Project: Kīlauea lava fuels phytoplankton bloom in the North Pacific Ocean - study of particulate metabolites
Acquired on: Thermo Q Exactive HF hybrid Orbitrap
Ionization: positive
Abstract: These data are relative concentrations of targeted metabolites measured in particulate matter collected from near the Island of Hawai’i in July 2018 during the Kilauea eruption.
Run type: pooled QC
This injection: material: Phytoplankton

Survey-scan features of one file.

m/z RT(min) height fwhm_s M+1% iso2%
653.5311 0.68 4.4e5 2 - -
366.7171 0.68 4.3e5 1 - -
656.5127 0.68 4.2e5 2 - -
400.7051 0.68 4.0e5 1 - -
436.7051 0.68 3.9e5 2 - -
398.7081 0.68 3.9e5 1 - -
878.3613 0.68 3.6e5 2 - -
816.4093 0.68 3.6e5 1 - -
580.5811 0.68 3.5e5 2 - -
820.4030 0.68 3.5e5 2 - -
310.7599 0.68 8.4e5 3 - -
680.5023 0.68 8.4e5 2 - -
706.4836 0.68 8.3e5 2 - -
682.4993 0.68 8.2e5 2 - -
612.5605 0.68 8.2e5 2 - -
620.5466 0.68 7.7e5 2 - -
600.5513 0.68 7.4e5 2 - -
112.8960 0.68 7.4e5 2 - -
670.5194 0.68 7.3e5 2 - -
334.7474 0.68 7.1e5 2 - -
800.4128 0.68 7.1e5 2 - -
720.4900 0.68 6.9e5 2 - -
320.7704 0.68 6.7e5 2 - -
200.8769 0.68 6.6e5 6 - -
554.6022 0.68 6.6e5 2 - -
678.5054 0.68 6.1e5 1 - -
502.6332 0.68 6.0e5 2 - -
830.4322 0.68 5.9e5 2 - -
840.4011 0.68 5.9e5 2 - -
393.7155 0.68 5.8e5 2 - -
626.5385 0.68 5.8e5 1 - -
720.4625 0.68 5.4e5 2 - -
98.9203 0.68 5.4e5 2 - -
202.8561 0.68 5.3e5 2 - -
728.4776 0.68 5.3e5 2 - -
496.6437 0.68 5.2e5 2 - -
740.4562 0.68 5.0e5 1 - -
738.4595 0.68 4.9e5 2 - -
494.6619 0.68 4.7e5 3 - -
438.6849 0.68 4.7e5 1 - -
763.5134 0.68 4.2e5 1 - -
452.6619 0.68 4.1e5 1 - -
802.4094 0.68 3.9e5 1 - -
663.5157 0.68 3.7e5 2 - -
650.5215 0.68 3.7e5 2 - -
474.6483 0.68 3.7e5 2 - -
424.7222 0.68 3.5e5 2 - -
480.6404 0.68 3.5e5 2 - -
660.5345 0.68 3.3e5 1 - -
538.5985 0.68 3.1e5 2 - -
562.6342 0.69 8.3e5 2 - -
710.5213 0.69 7.9e5 2 - -
712.5184 0.69 7.8e5 2 - -
730.5185 0.69 7.5e5 2 - -
650.5656 0.69 7.4e5 2 - -
826.4384 0.69 7.2e5 2 - -
736.5097 0.69 6.7e5 2 - -
568.5800 0.69 6.1e5 2 - -
598.5984 0.69 6.0e5 2 - -
306.8079 0.69 5.4e5 4 - -
656.5579 0.69 5.1e5 2 - -
416.6885 0.69 4.9e5 1 - -
610.5792 0.69 4.9e5 2 - -
276.7889 0.69 4.7e5 2 - -
482.6808 0.69 4.6e5 2 - -
768.4799 0.69 4.5e5 2 - -
740.5477 0.69 8.3e5 2 - -
574.6148 0.69 8.3e5 2 - -
364.7666 0.69 8.2e5 4 - -
246.8522 0.69 7.9e5 4 - -
504.6753 0.69 7.1e5 2 - -
342.7792 0.69 6.9e5 2 - -
662.5916 0.69 6.9e5 2 - -
678.5511 0.69 6.8e5 2 - -
602.6359 0.69 6.4e5 3 - -
606.6301 0.69 6.4e5 2 - -
446.7166 0.69 6.3e5 2 - -
318.7917 0.69 6.2e5 5 - -
612.6044 0.69 6.2e5 2 - -
454.7025 0.69 6.0e5 1 - -
664.5888 0.69 6.0e5 2 - -
552.6210 0.69 5.2e5 2 - -
722.5473 0.69 4.9e5 2 - -
270.8436 0.69 3.7e5 2 - -
320.7888 0.69 3.7e5 2 - -
378.7472 0.69 2.9e5 2 - -
686.5829 0.70 8.6e5 2 - -
544.6774 0.70 8.1e5 2 - -
692.6181 0.70 8.0e5 2 - -
752.5734 0.70 8.0e5 1 - -
328.8203 0.70 7.8e5 2 - -
484.7214 0.70 7.4e5 2 - -
150.9323 0.70 7.4e5 2 - -
326.8232 0.70 6.7e5 3 - -
194.9282 0.70 6.7e5 2 - -
612.6647 0.70 6.6e5 2 - -
466.7286 0.70 6.6e5 1 - -
802.4998 0.70 6.5e5 2 - -
614.6618 0.70 5.9e5 2 - -
750.5764 0.70 5.9e5 1 - -
638.6534 0.70 5.8e5 1 - -
810.5320 0.70 5.5e5 1 - -
672.6203 0.70 5.3e5 2 - -
270.8614 0.70 4.9e5 2 - -
444.7373 0.70 4.5e5 2 - -
670.6236 0.70 4.3e5 1 - -
542.6803 0.70 4.1e5 2 - -
674.6176 0.70 3.4e5 1 - -
554.7063 0.70 8.1e5 2 - -
330.9030 0.70 8.0e5 1 - -
272.9444 0.70 7.8e5 2 - -
498.7444 0.70 7.8e5 2 - -
245.0784 0.70 7.1e5 4 - -
396.7899 0.70 7.0e5 1 - -
350.8111 0.70 6.9e5 1 - -
556.7032 0.70 6.5e5 2 - -
446.8205 0.70 6.4e5 1 - -
348.8139 0.70 6.4e5 1 - -
220.9345 0.70 6.3e5 2 - -
494.7504 0.70 6.2e5 2 - -
268.8644 0.70 6.1e5 3 - -
506.7764 0.70 5.6e5 1 - -
165.0886 0.70 5.0e5 4 - -
210.9057 0.70 4.4e5 2 - -
336.8523 0.70 4.1e5 1 - -
179.1042 0.70 3.5e5 2 - -
350.8221 0.70 3.3e5 3 - -
277.0894 0.71 5.6e5 2 - -
232.9080 0.71 5.5e5 2 - -
250.0508 0.71 4.3e5 4 - -
185.1148 0.71 3.9e5 2 - -
179.0678 0.71 3.9e5 2 - -
408.7808 0.71 3.9e5 4 - -
181.0835 0.71 3.8e5 3 - -
271.9647 0.71 3.1e5 2 - -
290.8665 0.71 6.5e5 4 - -
348.8252 0.71 5.4e5 3 - -
252.1441 0.71 5.3e5 2 - -
192.0243 0.71 4.6e5 3 - -
466.7396 0.71 3.1e5 1 - -
165.0635 0.72 6.8e5 1 - -
166.0645 0.72 4.2e5 9 - -
406.7839 0.72 3.7e5 4 - -
313.0506 0.72 2.8e5 2 - -
121.0320 0.72 7.0e5 2 - -
136.0469 0.72 5.9e5 2 - -
586.5726 0.72 4.5e5 3 - -
129.0660 0.72 4.1e5 2 - -
130.0500 0.72 3.8e5 2 - -
458.7078 0.72 3.6e5 5 - -
310.7600 0.72 3.3e5 6 - -
642.5345 0.72 3.0e5 3 - -
148.0968 0.72 2.9e5 2 - -
464.6642 0.72 2.9e5 3 - -
540.5968 0.72 2.5e5 2 - -
414.6937 0.72 2.5e5 3 - -
356.7352 0.72 2.1e5 4 - -
291.0687 0.73 4.7e5 2 - -
112.0509 0.73 4.6e5 2 - -
256.9841 0.73 4.5e5 6 - -
702.4901 0.73 3.9e5 2 - -
189.1234 0.73 3.2e5 3 - -
454.7139 0.73 3.1e5 5 - -
644.5314 0.73 3.0e5 2 - -
700.4929 0.73 3.0e5 3 - -
472.6526 0.73 2.6e5 3 - -
178.8648 0.73 2.3e5 5 - -
106.0867 0.73 2.3e5 1 - -
351.7444 0.73 2.3e5 4 - -
392.7061 0.73 2.2e5 2 - -
119.0835 0.73 2.2e5 2 - -
544.5910 0.73 2.2e5 4 - -
396.7368 0.73 2.1e5 4 - -
640.5374 0.73 2.0e5 2 - -
760.4483 0.73 1.9e5 2 - -
338.7965 0.73 8.1e5 7 - -
190.1074 0.73 5.8e5 3 - -
456.7108 0.73 5.4e5 8 - -
176.0918 0.73 4.7e5 2 - -
584.5757 0.73 4.5e5 3 - -
180.8944 0.73 4.3e5 9 - -
333.1293 0.73 3.6e5 3 - -
424.6801 0.73 3.5e5 5 - -
426.6775 0.73 3.4e5 4 - -
400.7492 0.73 3.3e5 6 - -
173.9161 0.73 3.3e5 9 - -
192.8453 0.73 3.1e5 7 - -
129.0226 0.73 3.0e5 9 - -
542.5942 0.73 2.9e5 3 - -
396.8153 0.73 2.8e5 7 - -
219.8914 0.73 2.8e5 5 - -
293.7857 0.73 2.5e5 5 - -
250.8399 0.73 2.5e5 4 - -
588.5695 0.73 2.4e5 3 - -
522.6230 0.73 2.2e5 2 - -
153.0394 0.73 2.2e5 9 - -
486.6326 0.73 2.2e5 3 - -
340.7935 0.74 7.8e5 8 - -
117.0549 0.74 6.9e5 2 - -
398.7523 0.74 6.3e5 7 - -
278.9009 0.74 6.0e5 9 - -
145.0608 0.74 5.2e5 2 - -
530.6113 0.74 3.9e5 3 - -
231.8748 0.74 3.8e5 6 - -
306.7658 0.74 3.6e5 5 - -
177.9462 0.74 3.3e5 6 - -
514.6696 0.74 3.2e5 5 - -
174.1125 0.74 3.2e5 3 - -
114.0778 0.74 3.1e5 2 - -
368.7187 0.74 3.0e5 5 - -
484.6356 0.74 3.0e5 4 - -
444.7453 0.74 2.9e5 5 - -
346.8884 0.74 2.8e5 4 - -
516.6665 0.74 2.8e5 5 - -
342.7905 0.74 2.7e5 6 - -
572.6283 0.74 2.6e5 5 - -
124.0871 0.74 2.3e5 4 - -
139.9879 0.74 2.2e5 3 - -
238.8531 0.74 2.2e5 7 - -
94.0059 0.74 2.1e5 7 - -
289.8334 0.74 1.8e5 5 - -
340.7752 0.74 1.7e5 2 - -
452.7771 0.74 1.6e5 2 - -
211.0802 0.74 5.9e5 3 - -
186.9563 0.74 4.2e5 4 - -
187.1078 0.74 3.8e5 2 - -
303.8839 0.74 3.7e5 3 - -
233.8718 0.74 3.0e5 5 - -
229.1548 0.74 2.7e5 3 - -
184.9857 0.74 1.8e5 2 - -
111.0206 0.75 5.3e5 4 - -
158.1037 0.75 4.6e5 2 - -
394.8183 0.75 3.6e5 6 - -
149.0631 0.75 3.3e5 2 - -
115.0757 0.75 2.6e5 15 - -
99.9803 0.75 2.1e5 6 - -
442.7483 0.75 1.9e5 5 - -
194.0594 0.75 1.7e5 6 - -
282.8348 0.76 8.2e5 8 - -
347.1451 0.76 7.0e5 2 - -
128.9509 0.76 6.4e5 289 - -
336.8595 0.76 4.6e5 8 - -
396.7552 0.76 4.4e5 7 - -
209.0843 0.76 4.3e5 3 - -
99.0557 0.76 3.5e5 38 - -
190.8482 0.76 3.3e5 7 - -
270.9644 0.76 3.2e5 9 - -
166.9163 0.76 3.2e5 9 - -
186.1125 0.76 2.8e5 6 - -
129.0911 0.76 2.5e5 16 - -
252.8009 0.76 2.5e5 5 - -
275.8889 0.76 2.5e5 3 - -
139.1428 0.76 2.5e5 2 - -
108.0448 0.76 2.0e5 14 - -
154.0362 0.76 1.9e5 7 - -
311.8171 0.76 1.9e5 5 - -
191.0737 0.76 1.9e5 2 - -
137.9876 0.76 1.8e5 4 - -
247.9485 0.76 1.6e5 8 - -
216.9397 0.76 1.3e5 7 - -
206.1388 0.76 7.1e5 5 - -
397.0197 0.76 6.4e5 2 - -
148.9770 0.76 5.2e5 168 - -
291.1051 0.76 4.2e5 3 - -
122.0602 0.76 4.2e5 5 - -
262.9328 0.76 2.5e5 7 - -
99.5127 0.76 2.2e5 4 - -
328.7494 0.76 1.9e5 4 - -
214.9426 0.76 1.8e5 8 - -
229.0427 0.76 1.4e5 1 - -
158.0813 0.76 1.4e5 3 - -
118.1229 0.77 4.4e5 3 - -
189.9591 0.77 4.2e5 4 - -
175.1078 0.77 3.6e5 3 - -
160.0178 0.77 3.6e5 6 - -
127.0738 0.77 3.2e5 3 - -
167.0736 0.77 2.9e5 3 - -
231.9709 0.77 2.4e5 6 - -
348.0705 0.77 2.1e5 3 - -
248.9525 0.77 2.1e5 4 - -
114.9718 0.77 1.4e5 1 - -
287.8965 0.77 1.4e5 6 - -
188.1281 0.77 1.3e5 3 - -
180.0730 0.77 6.2e5 10 - -
268.0792 0.77 6.1e5 1 - -
142.0073 0.77 3.9e5 5 - -
183.0339 0.77 3.3e5 6 - -
130.9665 0.77 3.1e5 168 - -
166.0839 0.77 2.6e5 3 - -
262.0496 0.77 2.5e5 15 - -
182.0673 0.77 2.3e5 4 - -
274.8813 0.77 1.5e5 3 - -
272.9616 0.77 1.2e5 7 - -
289.1395 0.78 7.5e5 4 - -
260.9356 0.78 3.2e5 8 - -
119.9878 0.78 2.6e5 7 - -
175.9131 0.78 2.3e5 9 - -
179.1043 0.78 1.7e5 5 - -
145.1083 0.78 1.6e5 2 - -
156.1019 0.78 1.3e5 3 - -
191.0540 0.78 2.4e5 4 - -
384.7894 0.78 2.0e5 5 - -
386.7865 0.79 2.2e5 6 - -
328.8278 0.79 1.9e5 6 - -
113.0964 0.79 1.6e5 17 - -
97.0401 0.79 1.5e5 1 - -
94.0656 0.79 6.7e5 14 - -
268.8721 0.79 6.5e5 9 - -
265.1314 0.79 2.9e5 3 - -
326.8308 0.79 2.6e5 7 - -
391.0326 0.79 1.6e5 3 - -
171.1379 0.79 1.5e5 41 - -
115.9577 0.79 1.5e5 251 - -
179.0680 0.79 1.5e5 7 - -
193.0836 0.79 1.4e5 6 - -
296.8118 0.79 1.2e5 2 - -
191.9267 0.79 1.1e5 5 - -
251.9400 0.80 7.4e5 10 - -
224.8762 0.80 6.3e5 10 - -
161.0631 0.80 5.3e5 4 - -
284.8498 0.80 2.2e5 8 - -
369.0508 0.80 1.8e5 3 - -
96.0449 0.80 1.7e5 5 - -
139.0521 0.80 1.0e5 2 - -
270.8692 0.80 3.0e5 8 - -
111.0808 0.80 2.0e5 35 - -
364.8106 0.80 1.9e5 5 - -
148.0968 0.80 1.7e5 3 - -
193.9737 0.80 1.3e5 5 - -
195.0765 0.80 1.3e5 2 - -
292.8636 0.80 1.1e5 2 - -
104.0307 0.80 9.6e4 5 - -
129.0524 0.81 3.8e5 4 - -
130.0976 0.81 2.9e5 3 - -
213.0360 0.81 1.4e5 4 - -
133.9681 0.81 1.2e5 194 - -
334.7766 0.81 1.1e5 4 - -
183.9652 0.81 1.0e5 6 - -
366.8074 0.81 9.3e4 3 - -
229.9248 0.81 8.4e4 5 - -
286.8468 0.81 7.2e4 3 - -
169.0721 0.81 7.1e5 5 - -
215.0162 0.81 1.5e5 4 - -
171.0434 0.81 7.3e4 5 - -
130.0500 0.82 2.4e5 3 - -
192.1596 0.82 2.3e5 3 - -
168.1019 0.82 1.7e5 4 - -
166.0533 0.82 1.3e5 4 - -
152.0416 0.82 7.4e4 4 - -
148.0427 0.82 3.0e5 4 - -
351.1164 0.82 1.3e5 2 - -
420.8322 0.82 9.5e4 4 - -
180.5746 0.82 9.4e4 4 - -
216.0948 0.82 9.2e4 9 - -
310.8626 0.82 7.5e4 2 - -
228.9240 0.83 6.3e5 10 - -
229.9581 0.83 4.0e5 10 - -
306.8519 0.83 3.9e5 6 - -
226.8910 0.83 2.1e5 7 - -
313.9105 0.83 1.8e5 6 - -
316.9777 0.83 1.6e5 7 - -
177.1315 0.83 9.7e4 2 - -
108.0578 0.83 6.9e4 3 - -
284.8699 0.83 4.2e5 6 - -
124.0438 0.83 4.0e5 3 - -
245.9357 0.83 3.0e5 7 - -
352.8448 0.83 2.2e5 6 - -
244.9016 0.83 1.4e5 7 - -
144.9344 0.83 1.1e5 6 - -
315.9436 0.83 8.9e4 4 - -
152.9471 0.83 8.1e4 15 - -
207.0686 0.84 2.9e5 3 - -
267.9176 0.84 2.7e5 6 - -
139.1118 0.84 2.3e5 46 - -
297.9330 0.84 1.2e5 6 - -
241.9110 0.84 7.0e4 2 - -
168.0961 0.85 6.3e5 2 - -
330.8629 0.85 1.3e5 5 - -
332.9551 0.85 1.2e5 20 - -
106.0655 0.85 8.9e4 35 - -
272.9449 0.85 6.9e4 2 - -
175.1190 0.85 6.8e4 2 - -
120.0238 0.85 4.6e5 3 - -
244.0238 0.85 2.9e5 21 - -
235.9068 0.85 1.3e5 20 - -
220.9346 0.85 1.3e5 6 - -
368.8227 0.85 8.7e4 3 - -
167.0928 0.85 8.0e4 2 - -
144.1383 0.85 7.5e4 4 - -
319.8795 0.85 6.2e4 3 - -
114.4977 0.85 5.5e4 2 - -
195.1003 0.85 5.3e4 2 - -
207.0993 0.85 5.2e4 2 - -
303.9019 0.86 9.9e4 4 - -
245.1497 0.86 7.4e4 2 - -
145.0495 0.86 6.9e4 3 - -
290.0611 0.86 1.1e5 2 - -
102.0554 0.86 8.7e4 41 - -
281.9199 0.86 7.6e4 12 - -
268.0792 0.87 5.7e5 3 - -
